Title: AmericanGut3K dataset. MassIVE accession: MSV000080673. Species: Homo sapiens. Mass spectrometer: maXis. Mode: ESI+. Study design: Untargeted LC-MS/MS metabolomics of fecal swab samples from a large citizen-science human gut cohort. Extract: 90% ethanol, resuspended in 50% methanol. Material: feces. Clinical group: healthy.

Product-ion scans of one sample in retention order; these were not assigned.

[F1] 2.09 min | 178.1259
91.057 321
112.991 476
118.922 273
119.048 999
154.942 868
158.954 202

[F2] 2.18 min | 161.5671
100.989 303
102.936 381
126.045 316
135.049 894
139.055 434
145.017 947
148.057 999

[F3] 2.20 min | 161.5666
100.989 84
113.033 137
117.039 150
119.039 141
124.992 128
126.042 561
133.969 110
135.057 208
137.988 146
139.052 999
139.981 141
148.056 460

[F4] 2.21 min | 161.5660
100.990 104
119.000 109
119.081 104
122.046 203
125.038 99
126.044 402
135.048 145
139.052 999
139.166 136
139.987 140
144.007 122
148.032 176
148.058 308
155.013 104

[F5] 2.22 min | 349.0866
86.099 76
115.004 64
133.099 76
163.028 64
177.042 79
191.019 49
198.882 91
203.068 113
206.016 39
207.053 52
219.002 64
220.996 81
222.011 47
223.025 39
237.065 98
251.082 64
253.060 74
255.105 62
260.986 81
265.085 62
266.064 44
283.050 59
293.072 59
297.074 54
315.075 54
330.191 79
339.133 57
345.291 54
347.164 79
349.086 999

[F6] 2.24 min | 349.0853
84.960 71
125.060 66
125.995 87
139.006 58
143.007 186
143.040 52
151.024 55
160.990 66
161.044 97
176.921 47
177.051 129
195.054 60
201.043 63
203.051 63
215.972 68
221.078 94
233.067 115
239.079 52
247.149 76
251.080 66
252.196 73
260.981 45
265.063 52
291.074 52
295.094 66
301.971 60
310.936 47
321.121 63
326.199 45
327.074 84
347.073 66
347.125 42
349.083 999

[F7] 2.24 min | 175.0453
87.044 37
87.080 47
119.048 43
126.044 49
128.989 40
133.038 69
141.955 34
146.042 151
150.978 35
151.935 29
152.020 43
155.046 214
156.044 43
161.047 43
163.030 31
175.044 999

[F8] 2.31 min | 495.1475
131.003 54
142.943 57
183.080 75
199.018 87
237.149 51
243.061 63
245.071 63
259.203 84
261.931 99
273.855 66
281.236 87
292.091 54
330.787 78
371.110 57
386.068 60
386.237 51
409.008 66
414.123 72
419.141 84
423.029 81
443.985 87
444.981 99
450.874 84
455.951 138
472.007 108
488.761 96
492.222 87
492.263 69
492.934 96
493.128 63
493.172 84
495.146 999

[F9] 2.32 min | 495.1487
109.067 85
142.940 64
167.217 66
186.087 53
191.997 50
213.076 80
216.949 72
221.072 61
286.143 69
289.151 66
297.050 74
318.337 93
320.210 48
340.877 58
354.922 74
367.989 45
368.037 61
371.969 50
375.196 90
376.193 90
403.371 88
410.848 50
423.987 53
433.006 69
433.038 64
460.981 69
472.865 80
473.104 42
493.170 56
495.148 999

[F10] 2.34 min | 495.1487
131.007 52
155.083 75
197.075 50
206.052 105
207.107 52
218.022 72
221.076 77
251.094 66
275.092 80
287.152 66
326.890 80
332.194 72
338.684 72
347.131 63
364.142 61
376.203 99
446.817 94
449.277 63
449.480 47
456.939 47
477.866 99
482.965 52
495.150 999

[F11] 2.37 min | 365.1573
305.157 102
363.163 999
365.159 413

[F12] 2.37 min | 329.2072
87.044 35
89.059 842
90.061 34
133.086 999
134.089 74
177.112 428
178.115 47
195.124 32
221.139 73
239.149 77
283.176 82
327.202 789
329.207 41

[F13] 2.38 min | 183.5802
97.969 219
113.964 198
117.964 89
126.042 190
128.038 89
131.974 206
139.053 426
141.959 202
145.019 114
147.050 139
149.060 97
159.971 114
160.964 76
161.066 999
161.974 114
163.014 202
177.980 97
178.954 93
181.037 291

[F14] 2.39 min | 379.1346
277.097 38
319.135 156
377.142 999
379.133 361

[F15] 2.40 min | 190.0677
116.957 27
125.962 28
126.043 70
130.048 27
135.056 35
139.053 121
145.014 24
146.045 43
147.022 24
148.055 94
150.014 21
152.062 32
155.044 28
161.064 210
163.028 49
167.976 29
168.050 38
171.029 19
190.068 999

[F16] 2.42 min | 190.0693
117.038 61
126.047 108
139.053 100
146.048 116
148.054 119
152.060 196
154.099 44
165.992 66
167.975 69
168.992 58
190.066 999

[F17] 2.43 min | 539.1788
213.053 35
216.060 61
249.106 78
280.932 44
311.047 44
312.204 63
342.022 50
348.010 50
369.145 78
371.154 35
386.144 46
411.206 57
411.856 61
419.230 70
420.232 41
437.030 46
437.230 48
451.127 50
499.030 54
517.170 44
533.518 37
535.914 44
536.357 44
539.176 999

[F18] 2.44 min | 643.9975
101.060 257
167.082 299
190.105 196
193.066 257
240.953 206
250.981 371
315.962 391
325.113 175
336.946 257
372.066 257
390.757 185
392.907 278
392.947 206
393.964 227
407.203 329
434.485 288
437.233 196
442.069 350
456.991 216
479.979 196
482.188 185
487.100 237
498.001 278
504.190 227
519.009 227
527.280 381
543.026 464
570.182 299
602.020 999
603.132 278
607.220 227
612.800 371
614.630 484
631.895 206
641.000 371
641.506 247

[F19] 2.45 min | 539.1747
153.026 34
191.153 27
239.086 30
245.943 53
299.059 48
321.131 40
345.142 26
386.177 46
401.201 30
419.227 203
420.242 30
428.902 27
435.230 38
437.236 51
438.229 30
439.246 53
469.252 38
472.121 50
473.114 26
483.245 30
494.876 26
504.293 30
527.740 37
536.156 34
537.164 26
537.203 27
539.179 999

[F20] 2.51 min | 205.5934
89.059 39
97.065 30
100.023 43
119.001 32
120.049 40
123.078 40
126.043 71
135.053 69
135.925 52
139.050 204
145.015 121
146.017 39
148.059 94
150.028 36
151.028 51
156.010 30
157.015 46
157.083 35
159.036 45
161.066 629
162.067 58
163.028 307
165.030 32
171.985 30
174.074 49
175.027 30
181.036 107
182.183 35
183.078 999
189.044 127

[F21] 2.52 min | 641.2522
89.059 133
133.085 192
156.011 99
177.112 95
271.032 136
371.226 999
372.231 182

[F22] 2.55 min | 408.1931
349.185 587
350.186 72
408.193 999

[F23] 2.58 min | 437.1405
163.001 38
165.042 41
167.081 47
171.025 54
196.850 36
203.057 50
221.072 36
244.926 39
265.095 66
270.117 50
272.967 36
277.103 36
286.075 34
291.080 34
319.774 32
321.118 140
321.182 41
329.048 54
335.102 66
342.163 43
352.090 43
362.984 36
363.164 48
376.117 47
377.341 38
379.131 98
387.955 39
389.114 61
393.143 45
395.147 64
398.007 48
412.950 45
414.084 39
421.836 47
435.224 202
437.136 999

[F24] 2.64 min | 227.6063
84.959 90
89.059 65
117.980 70
125.833 85
126.041 57
126.144 60
139.053 72
140.055 70
145.016 202
147.012 107
148.056 112
152.061 102
159.957 62
160.054 90
161.020 82
161.065 857
163.028 435
163.941 140
174.075 135
177.048 107
181.038 342
183.079 929
183.174 65
189.044 202
204.941 70
204.966 72
205.029 170
205.065 95
205.091 999
206.096 157
207.053 520
209.764 65
211.904 105
215.065 75
219.070 62

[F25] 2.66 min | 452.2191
393.209 580
394.213 108
452.219 999

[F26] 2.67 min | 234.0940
127.022 45
130.999 69
133.081 92
139.107 77
146.042 67
147.057 67
148.058 77
155.044 141
159.055 92
161.061 129
166.939 47
173.074 111
174.067 82
177.012 143
178.103 74
179.019 42
181.016 47
182.063 64
183.075 168
189.045 49
194.940 42
195.089 235
196.084 72
202.988 64
203.070 92
205.091 311
210.953 52
212.078 171
225.062 52
226.012 45
230.880 45
234.095 999

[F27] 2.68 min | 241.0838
106.024 30
108.034 32
113.038 26
135.049 41
139.052 205
146.037 63
147.057 40
148.058 144
152.054 40
155.047 36
159.047 61
161.067 129
163.035 32
164.072 46
168.055 256
168.115 38
169.050 30
177.060 42
181.061 99
181.847 38
183.077 41
184.971 37
190.068 245
191.069 47
195.061 32
199.088 63
203.074 222
207.051 40
208.059 38
212.081 234
218.082 87
221.037 32
221.069 32
233.927 32
238.024 32
241.084 999

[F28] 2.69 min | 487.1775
103.037 25
117.071 22
192.091 40
199.095 34
205.042 22
207.027 25
211.999 22
226.100 28
227.113 26
229.090 20
243.052 26
253.131 40
255.042 40
255.988 44
273.957 25
281.062 25
293.179 41
327.148 19
348.143 24
373.076 24
403.183 27
405.028 23
422.217 26
425.075 23
429.169 331
430.174 66
443.222 55
447.191 33
450.045 28
466.108 32
472.267 22
473.112 25
484.145 24
484.289 55
485.132 42
487.177 999

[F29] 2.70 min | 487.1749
139.095 40
147.011 45
151.983 38
163.092 45
170.974 47
171.101 45
201.073 74
202.027 42
207.049 43
215.014 40
255.067 40
255.107 33
283.119 40
314.806 29
345.185 42
348.927 38
361.194 35
371.198 40
377.151 50
379.121 43
397.673 42
411.176 31
411.361 36
424.217 35
429.170 251
430.172 48
439.029 36
443.214 29
449.124 62
467.184 47
470.231 47
473.224 33
480.163 35
484.205 42
485.229 64
487.174 999

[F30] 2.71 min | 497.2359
124.072 13
172.108 17
195.026 16
201.069 14
211.034 16
219.030 15
221.071 19
235.888 14
249.056 15
249.131 16
259.125 14
300.128 13
305.158 22
308.148 13
314.894 17
361.117 20
364.103 20
381.156 11
391.002 29
392.003 14
393.104 15
393.197 10
395.961 12
400.029 14
407.184 13
419.274 14
428.975 15
434.217 14
442.865 12
465.074 16
480.001 15
494.209 10
495.179 10
495.242 248
495.291 27
497.235 999
